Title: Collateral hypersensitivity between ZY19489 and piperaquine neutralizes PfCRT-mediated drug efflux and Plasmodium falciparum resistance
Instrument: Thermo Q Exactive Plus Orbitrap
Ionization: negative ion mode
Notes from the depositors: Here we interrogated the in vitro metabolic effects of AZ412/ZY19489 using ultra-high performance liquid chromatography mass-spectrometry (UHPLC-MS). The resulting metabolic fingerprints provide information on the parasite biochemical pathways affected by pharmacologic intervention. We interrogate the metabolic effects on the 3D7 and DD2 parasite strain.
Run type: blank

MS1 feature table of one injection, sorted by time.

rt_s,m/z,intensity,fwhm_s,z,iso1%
1210,395.329,6.1e4,5,-,-
1210,526.388,6.1e4,4,-,-
1210,513.392,5.4e4,3,-,-
1210,415.300,5.3e4,2,-,-
1210,277.193,5.0e4,9,-,-
1211,344.201,1.1e5,5,-,-
1211,269.213,9.5e4,10,-,-
1211,362.231,7.2e4,4,-,-
1211,430.283,5.4e4,10,-,-
1212,288.219,3.1e5,6,-,-
1212,372.288,3.0e5,6,-,-
1212,334.217,1.6e5,6,-,-
1212,351.303,1.6e5,5,-,-
1212,331.217,1.3e5,5,-,-
1212,431.293,1.2e5,7,-,-
1212,466.375,7.8e4,4,-,-
1212,327.267,6.8e4,12,-,-
1212,349.287,5.7e4,5,-,-
1212,432.302,5.4e4,9,-,-
1212,616.546,1.3e5,7,1,45
1212,455.278,5.9e4,3,-,-
1212,432.277,5.6e4,5,-,-
1212,384.296,5.1e4,4,-,-
1212,391.239,5.0e4,5,-,-
1212,456.346,5.0e4,7,-,-
1212,388.234,4.9e4,3,-,-
1213,263.166,1.9e5,6,-,-
1213,258.198,1.3e5,5,-,-
1213,571.168,1.2e5,5,-,-
1213,350.218,9.4e4,3,-,-
1213,349.222,5.9e4,3,-,-
1213,363.244,5.8e4,6,-,-
1213,264.198,4.7e5,10,1,17
1213,439.356,3.1e5,8,1,28
1213,439.275,2.4e5,6,1,29
1213,337.228,1.0e5,5,-,-
1213,411.361,1.0e5,8,-,-
1213,426.300,7.8e4,18,-,-
1213,443.270,6.0e4,13,-,-
1213,338.199,5.5e4,2,-,-
1213,301.251,5.5e4,2,-,-
1213,447.337,5.4e4,2,-,-
1213,346.261,5.3e4,6,-,-
1213,400.283,5.2e4,7,-,-
1213,443.351,5.0e4,4,-,-
1213,428.278,4.9e4,4,-,-
1213,348.267,4.8e4,7,-,-
1214,365.282,3.8e5,10,1,25
1214,479.387,3.7e5,7,1,29
1214,326.199,3.6e5,6,1,18
1214,266.177,2.4e5,15,-,-
1214,413.199,1.5e5,6,-,-
1214,368.201,1.2e5,5,-,-
1214,323.272,7.2e4,12,-,-
1214,511.377,7.0e4,13,-,-
1214,352.265,6.8e4,3,-,-
1214,432.351,5.9e4,9,-,-
1214,383.265,5.2e4,10,-,-
1214,319.240,4.9e4,3,-,-
1214,433.347,2.5e5,12,1,22
1214,265.193,1.0e5,6,-,-
1214,537.429,8.2e4,4,-,-
1214,261.198,7.4e4,4,-,-
1214,415.269,7.3e4,3,-,-
1215,361.251,2.1e5,6,1,27
1215,416.265,1.5e5,6,-,-
1215,408.260,6.7e4,5,-,-
1216,294.209,2.8e5,6,1,19
1216,338.272,2.8e5,8,1,26
1216,313.240,6.2e4,8,-,-
1216,296.224,3.4e5,13,1,19
1216,281.225,2.6e5,7,-,-
1216,451.320,2.5e5,20,1,27
1216,313.215,2.2e5,8,-,-
1216,373.236,1.6e5,8,-,-
1216,388.246,1.5e5,10,-,-
1216,378.267,1.4e5,6,-,-
1216,349.192,1.4e5,6,-,-
1216,455.424,1.2e5,10,-,-
1216,391.262,1.2e5,44,-,-
1216,429.254,1.1e5,7,-,-
1216,285.208,1.1e5,5,-,-
1216,294.245,8.2e4,4,-,-
1216,556.471,7.9e4,8,-,-
1216,496.414,7.8e4,12,-,-
1216,346.217,7.4e4,4,-,-
1216,426.288,7.0e4,9,-,-
1216,351.231,6.6e4,7,-,-
1216,341.319,6.3e4,16,-,-
1217,453.299,3.6e5,6,1,27
1217,465.299,3.3e5,9,1,28
1217,429.371,1.5e5,12,-,-
1217,445.322,1.5e5,8,-,-
1217,434.293,1.0e5,7,-,-
1217,508.414,9.2e4,5,-,-
1217,345.197,7.4e4,8,-,-
1217,386.293,7.2e4,8,-,-
1217,421.249,7.1e4,6,-,-
1217,345.277,6.7e4,8,-,-
1217,441.254,6.6e4,7,-,-
1217,470.362,6.4e4,7,-,-
1217,442.294,5.8e4,3,-,-
1217,468.346,5.6e4,3,-,-
1217,578.419,5.3e4,5,-,-
1217,487.320,5.2e4,4,-,-
1217,399.244,4.8e4,3,-,-
1217,395.329,4.8e4,4,-,-
1217,484.377,4.1e5,5,1,23
1217,460.333,2.1e5,5,-,-
1217,329.282,1.9e5,13,-,-
1217,426.324,8.6e4,7,-,-
1217,306.185,7.3e4,3,-,-
1217,612.571,6.5e4,7,-,-
1217,330.209,5.9e4,5,-,-
1217,315.186,5.8e4,3,-,-
1217,286.240,5.3e4,3,-,-
1217,466.339,4.8e4,3,-,-
1218,465.371,4.0e5,5,1,27
1218,422.293,1.8e5,20,-,-
1218,332.201,1.6e5,6,-,-
1218,407.251,1.0e5,6,-,-
1218,330.266,9.6e4,6,-,-
1218,440.259,8.8e4,16,-,-
1218,360.277,8.8e4,8,-,-
1218,424.356,6.1e4,2,-,-
1218,372.277,5.8e4,9,-,-
1218,352.214,5.7e4,6,-,-
1218,403.262,5.4e4,5,-,-
1218,482.333,5.3e4,6,-,-
1218,379.335,5.2e4,7,-,-
1219,430.367,4.6e5,5,1,26
1219,412.272,3.6e5,7,1,24
1219,389.241,2.0e5,11,1,40
1219,405.278,2.0e5,27,1,33
1219,475.235,8.0e4,7,-,-
1219,449.082,7.9e4,3,-,-
1219,442.330,5.8e4,20,-,-
1219,257.177,5.6e4,3,-,-
1219,429.298,4.5e5,16,1,23
1219,349.251,3.7e5,23,1,20
1219,405.254,3.1e5,7,-,-
1219,459.204,2.1e5,16,1,26
1219,449.175,2.0e5,16,-,-
1219,334.288,2.0e5,6,-,-
1219,380.293,1.7e5,6,-,-
1219,277.229,1.6e5,5,-,-
1219,390.267,1.1e5,7,-,-
1219,356.201,1.1e5,5,-,-
1219,257.213,9.1e4,6,-,-
1219,446.293,8.3e4,6,-,-
1219,484.450,7.9e4,7,-,-
1219,343.298,7.8e4,8,-,-
1219,359.272,7.0e4,6,-,-
1219,451.173,6.2e4,8,-,-
1219,497.325,6.1e4,47,-,-
1219,434.256,6.1e4,4,-,-
1219,350.283,5.4e4,5,-,-
1219,414.243,5.4e4,5,-,-
1219,402.267,5.3e4,13,-,-
1219,368.282,4.8e4,5,-,-
1220,408.277,4.2e5,7,1,24
1220,388.228,1.0e5,17,-,-
1220,386.212,8.0e4,24,-,-
1220,447.337,7.7e4,6,-,-
1220,268.156,7.4e4,6,-,-
1220,347.249,6.0e4,9,-,-
1220,313.223,8.0e4,7,-,-
1220,426.243,7.6e4,10,-,-
1220,509.325,5.6e4,8,-,-
1221,302.190,4.3e5,5,1,19
1221,345.233,2.7e5,5,-,-
1221,347.212,1.3e5,5,-,-
1221,419.270,6.8e4,29,-,-
1221,485.280,6.2e4,3,-,-
1221,371.257,4.2e5,9,-,-
1221,431.342,4.0e5,12,1,23
1221,537.429,2.6e5,5,1,30
1221,430.330,2.4e5,13,-,-
1221,309.256,2.3e5,6,-,-
1221,373.264,2.1e5,7,-,-
1221,377.295,2.1e5,8,-,-
1221,255.209,1.6e5,9,-,-
1221,347.230,8.8e4,5,-,-
1221,533.434,7.4e4,3,-,-
1221,469.403,6.8e4,18,-,-
1221,349.228,6.2e4,8,-,-
1221,388.283,5.9e4,3,-,-
1221,495.309,5.7e4,22,-,-
1221,470.333,5.6e4,7,-,-
1221,379.256,4.9e4,3,-,-
1221,744.559,4.9e4,11,-,-
1222,439.275,4.1e5,5,1,25
1222,424.345,3.1e5,7,1,26
1222,272.224,3.0e5,5,-,-
1222,509.361,1.5e5,26,-,-
1222,386.304,1.4e5,9,-,-
1222,630.562,1.2e5,9,-,-
1222,383.329,1.2e5,5,-,-
1222,308.201,9.3e4,5,-,-
1222,418.244,9.3e4,5,-,-
